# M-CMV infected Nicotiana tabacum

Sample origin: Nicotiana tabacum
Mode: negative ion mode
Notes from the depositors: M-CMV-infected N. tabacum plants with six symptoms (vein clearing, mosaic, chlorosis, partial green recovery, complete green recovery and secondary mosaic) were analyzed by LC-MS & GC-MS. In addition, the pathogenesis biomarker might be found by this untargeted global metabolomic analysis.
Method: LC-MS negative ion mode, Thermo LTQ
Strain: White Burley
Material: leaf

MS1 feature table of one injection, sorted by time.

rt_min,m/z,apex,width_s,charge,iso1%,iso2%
5.62,855.3,1.5e3,4,-,-,-
5.62,549.5,1.2e3,6,-,-,-
5.62,617.6,3.6e3,1,1,40,-
5.62,738.8,3.3e3,2,-,-,-
5.62,862.8,3.2e3,4,-,-,-
5.62,729.7,3.2e3,7,-,-,-
5.62,393.3,2.9e3,3,-,-,-
5.62,985.6,2.0e3,4,-,-,-
5.62,451.5,1.6e3,5,-,-,-
5.62,803.5,1.5e3,7,-,-,-
5.62,401.9,1.3e3,6,-,-,-
5.62,736.8,1.2e3,6,-,-,-
5.62,597.6,1.1e3,6,-,-,-
5.62,540.6,9.3e2,3,-,-,-
5.63,363.5,3.0e3,2,-,-,-
5.63,415.2,2.9e3,2,-,-,-
5.63,429.3,1.8e3,4,-,-,-
5.63,946.6,1.4e3,7,-,-,-
5.63,818.4,1.3e3,3,-,-,-
5.63,114.1,1.3e3,3,-,-,-
5.63,897.4,9.8e2,4,-,-,-
5.63,465.3,9.3e2,3,-,-,-
5.64,263.4,2.9e3,3,-,-,-
5.64,315.2,2.3e3,5,-,-,-
5.64,860.0,2.1e3,3,-,-,-
5.64,280.6,1.9e3,3,-,-,-
5.64,577.7,1.6e3,6,-,-,-
5.64,672.6,1.5e3,5,-,-,-
5.64,974.7,1.3e3,13,-,-,-
5.64,958.5,1.1e3,3,-,-,-
5.64,963.8,1.1e3,5,-,-,-
5.64,641.7,1.1e3,3,-,-,-
5.65,460.7,4.9e3,2,-,-,-
5.65,448.6,3.7e3,3,-,-,-
5.65,739.2,3.5e3,5,-,-,-
5.65,766.7,3.0e3,5,-,-,-
5.65,861.0,2.5e3,2,-,-,-
5.65,529.6,2.4e3,6,-,-,-
5.65,972.2,1.9e3,3,-,-,-
5.65,693.3,1.9e3,3,-,-,-
5.65,742.7,1.9e3,2,-,-,-
5.65,887.6,1.8e3,11,-,-,-
5.65,520.6,1.7e3,3,-,-,-
5.65,516.4,1.6e3,5,-,-,-
5.65,443.3,1.6e3,8,-,-,-
5.65,668.6,1.6e3,3,-,-,-
5.65,390.3,1.3e3,4,-,-,-
5.65,521.6,1.2e3,5,-,-,-
5.65,806.7,1.2e3,2,-,-,-
5.65,85.0,1.1e3,13,-,-,-
5.65,573.4,1.0e3,4,-,-,-
5.65,868.0,8.5e2,2,-,-,-
5.65,396.8,4.6e3,3,-,-,-
5.65,979.5,3.0e3,7,-,-,-
5.65,810.7,1.9e3,4,-,-,-
5.65,812.7,1.8e3,5,-,-,-
5.65,888.4,1.7e3,3,-,-,-
5.65,531.7,1.1e3,4,-,-,-
5.66,489.4,4.2e3,2,-,-,-
5.66,989.4,1.4e3,8,-,-,-
5.66,162.1,1.3e3,10,-,-,-
5.66,207.1,8.6e2,2,-,-,-
5.66,231.3,7.6e2,3,-,-,-
5.67,921.2,4.5e3,4,-,-,-
5.67,966.6,2.8e3,8,-,-,-
5.67,314.6,2.7e3,5,-,-,-
5.67,978.4,2.6e3,3,-,-,-
5.67,554.8,2.4e3,12,-,-,-
5.67,553.6,2.0e3,6,-,-,-
5.67,414.1,1.5e3,3,-,-,-
5.67,497.8,1.5e3,3,-,-,-
5.67,441.4,9.0e2,2,-,-,-
5.67,115.9,8.6e2,4,-,-,-
5.67,291.4,3.0e3,2,-,-,-
5.67,944.6,2.9e3,11,-,-,-
5.67,980.6,2.1e3,6,-,-,-
5.67,912.5,1.9e3,3,-,-,-
5.67,130.2,1.1e3,4,-,-,-
5.67,132.2,9.9e2,6,-,-,-
5.68,836.4,4.7e3,7,-,-,-
5.68,673.3,4.1e3,3,-,-,-
5.68,679.6,3.6e3,2,-,-,-
5.68,967.6,3.2e3,4,1,72,-
5.68,675.0,2.9e3,3,-,-,-
5.68,853.5,1.9e3,3,-,-,-
5.68,251.3,1.6e3,15,-,-,-
5.68,383.6,1.5e3,3,-,-,-
5.68,689.3,1.5e3,4,-,-,-
5.68,702.8,1.1e3,4,-,-,-
5.68,202.2,6.1e2,2,-,-,-
5.69,870.9,3.7e3,6,-,-,-
5.69,338.5,3.6e3,4,-,-,-
5.69,738.6,2.8e3,3,-,-,-
5.69,973.2,2.2e3,3,-,-,-
5.69,813.7,2.1e3,17,-,-,-
5.69,965.6,2.1e3,3,-,-,-
5.69,323.5,2.1e3,3,-,-,-
5.69,883.7,2.0e3,3,-,-,-
5.69,313.4,1.7e3,3,-,-,-
5.69,756.7,1.7e3,6,-,-,-
5.69,890.0,1.5e3,4,-,-,-
5.69,915.4,1.3e3,3,-,-,-
5.69,136.1,1.2e3,3,-,-,-
5.69,851.7,1.2e3,3,-,-,-
5.69,885.1,1.1e3,3,-,-,-
5.69,482.6,1.0e3,3,-,-,-
5.69,903.7,1.0e3,5,-,-,-
5.69,859.5,8.7e2,3,-,-,-
5.70,264.4,3.5e3,3,-,-,-
5.70,397.2,3.0e3,4,-,-,-
5.70,555.7,2.7e3,6,-,-,-
5.70,995.7,2.5e3,11,1,95,-
5.70,610.9,1.2e3,4,-,-,-
5.70,788.6,1.2e3,2,-,-,-
5.70,795.6,4.2e3,8,-,-,-
5.70,837.3,3.6e3,7,-,-,-
5.70,814.8,2.9e3,3,-,-,-
5.70,415.6,2.4e3,2,-,-,-
5.70,294.3,1.7e3,6,-,-,-
5.70,563.1,1.6e3,6,-,-,-
5.71,373.0,4.5e3,5,-,-,-
5.71,669.0,4.0e3,2,-,-,-
5.71,838.4,3.4e3,3,-,-,-
5.71,885.7,3.3e3,6,1,44,-
5.71,356.8,2.9e3,5,-,-,-
5.71,197.2,1.3e3,2,-,-,-
5.71,567.8,1.1e3,3,-,-,-
5.71,215.4,6.6e2,3,-,-,-
5.72,655.7,3.6e3,4,-,-,-
5.72,134.1,2.1e3,14,-,-,-
5.72,296.4,1.8e3,5,-,-,-
5.72,602.7,1.5e3,5,-,-,-
5.72,230.4,1.2e3,5,-,-,-
5.72,170.2,1.1e3,5,-,-,-
5.72,986.8,9.6e2,6,-,-,-
5.72,991.6,5.5e2,3,-,-,-
5.72,651.7,3.2e3,3,-,-,-
5.72,977.3,3.1e3,7,-,-,-
5.72,869.8,2.7e3,7,-,-,-
5.72,538.6,1.9e3,16,-,-,-
5.72,621.1,1.4e3,2,-,-,-
5.72,114.0,1.3e3,3,-,-,-
5.72,879.0,1.0e3,2,-,-,-
5.73,764.7,4.9e3,2,-,-,-
5.73,765.9,4.6e3,3,-,-,-
5.73,650.7,4.4e3,3,-,-,-
5.73,703.6,4.1e3,2,1,59,-
5.73,805.5,3.4e3,5,-,-,-
5.73,365.6,2.6e3,3,-,-,-
5.73,913.4,2.3e3,2,-,-,-
5.73,649.9,2.2e3,2,-,-,-
5.73,226.3,2.1e3,5,-,-,-
5.73,980.1,2.1e3,4,-,-,-
5.73,972.7,2.0e3,3,-,-,-
5.73,999.7,1.8e3,6,-,-,-
5.73,804.0,1.5e3,3,-,-,-
5.73,933.0,1.3e3,4,-,-,-
5.73,706.7,1.1e3,3,-,-,-
5.73,198.2,1.1e3,4,-,-,-
5.73,489.4,1.0e3,4,-,-,-
5.74,666.9,5.0e3,4,-,-,-
5.74,837.1,4.5e3,2,-,-,-
5.74,857.8,3.3e3,3,-,-,-
5.74,627.6,2.3e3,5,-,-,-
5.74,411.4,2.1e3,6,-,-,-
5.74,974.8,1.8e3,2,-,-,-
5.74,591.6,1.6e3,10,-,-,-
5.74,625.7,1.5e3,7,-,-,-
5.75,822.7,4.2e3,14,1,67,-
5.75,909.9,4.2e3,3,-,-,-
5.75,743.9,2.4e3,3,-,-,-
5.75,541.6,2.3e3,4,-,-,-
5.75,920.8,1.3e3,2,-,-,-
5.75,586.9,1.0e3,3,-,-,-
5.75,235.3,8.0e2,9,-,-,-
5.75,683.7,7.2e2,3,-,-,-
5.75,965.6,3.2e3,8,-,-,-
5.75,394.3,3.0e3,3,-,-,-
5.75,889.5,2.3e3,3,-,-,-
5.75,963.5,1.1e3,6,-,-,-
5.75,239.3,1.1e3,5,-,-,-
5.75,408.4,8.0e2,3,-,-,-
5.76,842.6,3.8e3,1,-,-,-
5.76,921.8,3.7e3,5,-,-,-
5.76,308.6,2.0e3,3,-,-,-
5.76,930.7,1.9e3,6,-,-,-
5.76,919.1,1.9e3,3,-,-,-
5.76,547.5,1.7e3,11,-,-,-
5.76,699.1,1.6e3,3,-,-,-
5.76,979.7,1.5e3,6,-,-,-
5.77,687.1,4.6e3,3,-,-,-
5.77,853.7,3.7e3,3,1,71,-
5.77,997.6,2.8e3,3,-,-,-
5.77,871.8,2.6e3,2,-,-,-
5.77,367.4,2.3e3,3,-,-,-
5.77,970.7,2.3e3,5,-,-,-
5.77,804.7,2.0e3,2,-,-,-
5.77,368.4,1.7e3,3,-,-,-
5.77,146.3,1.4e3,3,-,-,-
5.77,232.3,1.2e3,4,-,-,-
5.77,511.4,1.2e3,3,-,-,-
5.77,615.5,4.0e3,3,-,-,-
5.77,694.7,2.2e3,3,-,-,-
5.77,597.6,1.9e3,5,-,-,-
5.77,705.8,1.9e3,18,-,-,-
5.77,182.1,1.8e3,6,-,-,-
5.77,769.4,1.6e3,4,-,-,-
5.77,883.3,1.5e3,8,-,-,-
5.77,612.9,1.4e3,4,-,-,-
5.77,436.7,1.4e3,5,-,-,-
5.77,298.5,1.2e3,6,-,-,-
5.77,617.6,9.7e2,2,-,-,-
5.78,360.5,3.2e3,13,-,-,-
5.78,780.9,3.0e3,3,-,-,-
5.78,656.9,2.8e3,7,-,-,-
5.78,983.2,2.3e3,7,-,-,-
5.78,951.8,2.0e3,3,-,-,-
5.78,424.6,2.0e3,11,-,-,-
5.78,169.1,1.9e3,19,-,-,-
5.78,229.1,1.7e3,5,-,-,-
5.78,803.4,1.6e3,4,-,-,-
5.78,903.6,1.5e3,3,-,-,-
5.78,964.1,1.4e3,4,-,-,-
5.78,174.1,1.3e3,3,-,-,-
5.78,913.0,1.3e3,3,-,-,-
5.78,956.3,1.2e3,3,-,-,-
5.78,948.6,1.1e3,3,-,-,-
5.79,842.3,4.7e3,10,-,-,-
5.79,994.1,3.9e3,4,-,-,-
5.79,935.5,2.7e3,8,-,-,-
5.79,756.5,2.7e3,8,-,-,-
5.79,397.7,2.6e3,3,-,-,-
5.79,539.6,1.4e3,5,-,-,-
5.79,144.1,1.2e3,3,-,-,-
5.79,893.6,8.3e2,4,-,-,-
5.80,396.6,5.1e3,4,-,-,-
5.80,544.5,3.8e3,2,1,43,-
5.80,406.6,3.5e3,10,-,-,-
5.80,314.5,3.3e3,6,-,-,-
5.80,812.7,2.8e3,4,-,-,-
5.80,981.6,2.3e3,6,-,-,-
5.80,708.9,2.2e3,6,-,-,-
5.80,259.3,2.2e3,4,-,-,-
5.80,928.6,2.2e3,8,-,-,-
5.80,393.3,2.1e3,4,-,-,-
5.80,690.8,2.1e3,4,-,-,-
5.80,315.4,2.0e3,7,-,-,-
5.80,863.5,2.0e3,7,-,-,-
5.80,916.2,1.9e3,3,-,-,-
5.80,960.5,1.8e3,3,-,-,-
5.80,104.0,1.7e3,6,-,-,-
5.80,326.5,1.6e3,3,-,-,-
5.80,271.4,1.5e3,3,-,-,-
5.80,421.5,1.3e3,8,-,-,-
5.80,356.7,4.8e3,7,-,-,-
5.80,233.3,4.3e3,5,1,23,-
5.80,640.8,2.8e3,3,-,-,-
5.80,155.0,2.1e3,3,-,-,-
5.80,188.2,2.1e3,8,-,-,-
5.80,535.5,1.9e3,5,-,-,-
5.80,365.5,1.8e3,3,-,-,-
5.80,379.7,1.8e3,5,-,-,-
5.80,573.4,1.6e3,6,-,-,-
5.80,738.6,1.4e3,5,-,-,-
5.80,451.2,1.2e3,3,-,-,-
5.80,150.1,1.1e3,5,-,-,-
5.80,480.6,1.1e3,4,-,-,-
5.81,369.5,3.4e3,6,-,-,-
5.81,714.7,3.2e3,10,-,-,-
5.81,269.4,2.8e3,10,-,-,-
5.81,382.6,2.8e3,3,-,-,-
5.81,945.5,2.7e3,6,-,-,-
5.81,205.3,2.7e3,3,-,-,-
5.81,729.8,2.4e3,11,-,-,-
5.81,328.7,2.3e3,6,-,-,-
5.81,810.8,2.2e3,4,1,73,-
5.81,295.5,2.1e3,4,-,-,-
5.81,707.7,2.1e3,2,-,-,-
5.81,951.4,2.0e3,6,-,-,-
5.81,676.6,2.0e3,4,-,-,-
5.81,851.7,1.7e3,4,-,-,-
5.81,976.1,1.6e3,2,-,-,-
5.81,376.3,1.6e3,8,-,-,-
5.81,983.5,1.5e3,4,-,-,-
5.81,478.5,1.3e3,2,-,-,-
5.82,389.0,4.0e3,9,-,-,-
5.82,672.7,4.0e3,5,-,-,-
5.82,423.5,4.0e3,10,-,-,-
5.82,734.8,3.0e3,4,-,-,-
5.82,676.9,3.0e3,8,-,-,-
5.82,959.4,2.8e3,4,-,-,-
5.82,701.7,2.7e3,18,-,-,-
5.82,860.7,2.4e3,5,-,-,-
5.82,858.1,2.4e3,8,-,-,-
5.82,929.5,1.8e3,2,-,-,-
5.82,200.3,1.5e3,7,-,-,-
5.82,505.6,1.5e3,4,-,-,-
5.82,88.0,1.4e3,6,-,-,-
5.82,175.1,1.4e3,19,-,-,-
5.82,890.7,9.9e2,4,-,-,-
5.83,688.8,4.5e3,5,1,65,-
5.83,847.8,4.5e3,6,-,-,-
5.83,901.8,2.4e3,4,1,54,-
5.83,931.6,2.3e3,9,-,-,-
5.83,355.4,2.3e3,6,-,-,-
5.83,645.1,2.3e3,4,-,-,-
5.83,736.6,2.2e3,3,-,-,-
5.83,655.8,2.0e3,6,-,-,-
5.83,361.5,1.8e3,7,-,-,-
5.83,742.0,1.8e3,3,-,-,-
5.83,520.6,1.7e3,9,-,-,-
5.83,974.6,1.5e3,4,-,-,-
5.83,826.8,1.4e3,6,-,-,-
5.83,888.7,1.3e3,8,-,-,-
5.83,716.8,4.2e3,7,-,-,-
5.83,358.4,4.1e3,5,-,-,-
5.83,755.5,3.4e3,8,-,-,-
5.83,476.6,2.6e3,6,-,-,-
5.83,849.8,2.5e3,3,-,-,-
5.83,649.7,2.3e3,4,-,-,-
5.83,933.8,2.2e3,6,-,-,-
5.83,633.3,2.1e3,6,-,-,-
5.83,691.7,1.8e3,4,-,-,-
5.83,114.1,1.2e3,6,-,-,-
5.83,321.4,1.1e3,10,-,-,-
5.83,415.2,1.0e3,3,-,-,-
5.84,134.4,3.9e3,6,-,-,-
5.84,667.7,3.8e3,9,-,-,-
5.84,242.4,3.4e3,26,-,-,-
5.84,395.5,3.4e3,3,-,-,-
5.84,431.4,2.7e3,9,1,39,-
5.84,693.2,2.3e3,2,-,-,-
5.84,521.7,1.8e3,4,-,-,-
5.84,726.7,1.8e3,4,-,-,-
5.84,783.6,1.7e3,4,-,-,-
5.84,860.0,1.6e3,2,-,-,-
5.84,677.7,1.6e3,8,-,-,-
5.84,541.6,1.3e3,2,-,-,-
5.84,231.2,1.3e3,5,-,-,-
5.85,732.8,4.9e3,6,-,-,-
5.85,113.0,4.2e3,190,-,-,-
5.85,381.5,4.0e3,4,-,-,-
5.85,673.8,3.7e3,6,-,-,-
5.85,623.8,3.6e3,26,1,38,-
5.85,944.5,3.5e3,12,-,-,-
5.85,587.4,3.2e3,10,-,-,-
5.85,805.8,2.9e3,5,-,-,-
5.85,399.2,2.5e3,8,-,-,-
5.85,848.7,2.5e3,6,-,-,-
5.85,250.4,2.2e3,14,-,-,-
5.85,685.5,2.0e3,3,-,-,-
5.85,420.7,2.0e3,13,-,-,-
5.85,613.4,1.8e3,4,-,-,-
5.85,703.9,1.7e3,5,-,-,-
5.85,390.5,1.6e3,4,-,-,-
5.85,905.8,1.4e3,7,-,-,-
5.85,550.9,1.1e3,4,-,-,-
5.85,808.4,3.6e3,4,1,72,-
5.85,867.2,2.1e3,7,-,-,-
5.85,657.0,1.9e3,4,-,-,-
5.85,148.2,1.6e3,13,-,-,-
5.85,335.6,1.5e3,11,-,-,-
5.85,641.8,1.4e3,3,-,-,-
5.85,579.4,1.3e3,6,-,-,-
5.85,451.6,1.1e3,6,-,-,-
5.86,393.5,4.5e3,2,-,-,-
5.86,353.4,4.3e3,11,-,-,-
5.86,829.8,4.2e3,4,-,-,-
5.86,828.8,3.9e3,7,-,-,-
5.86,821.2,3.3e3,2,-,-,-
5.86,394.4,2.6e3,3,-,-,-
5.86,507.5,2.1e3,6,-,-,-
5.86,935.0,2.0e3,12,-,-,-
5.86,387.4,2.0e3,5,-,-,-
5.86,735.6,1.8e3,7,-,-,-
5.86,702.8,1.7e3,17,-,-,-
5.86,929.4,1.5e3,2,-,-,-
5.86,453.6,1.4e3,3,-,-,-
5.86,174.1,1.2e3,8,-,-,-
5.86,267.4,1.1e3,6,-,-,-
5.86,990.5,7.5e2,3,-,-,-
5.87,876.6,3.8e3,4,-,-,-
5.87,804.9,3.1e3,9,-,-,-
5.87,327.5,2.5e3,9,-,-,-
5.87,670.9,2.3e3,3,-,-,-
5.87,499.6,2.1e3,3,-,-,-
5.87,443.5,1.7e3,10,-,-,-
5.87,257.3,1.6e3,19,-,-,-
5.87,391.4,1.1e3,4,-,-,-
5.87,215.2,1.1e3,3,-,-,-
5.87,651.7,8.8e2,4,-,-,-
5.88,767.5,4.9e3,8,1,50,-
5.88,711.8,4.8e3,6,-,-,-
5.88,787.7,4.4e3,5,-,-,-
5.88,765.5,4.2e3,6,-,-,-
5.88,519.7,4.1e3,13,-,-,-
5.88,971.6,3.1e3,5,1,84,-
5.88,857.5,2.9e3,3,-,-,-
5.88,425.6,2.4e3,10,1,41,-
5.88,859.2,2.2e3,6,-,-,-
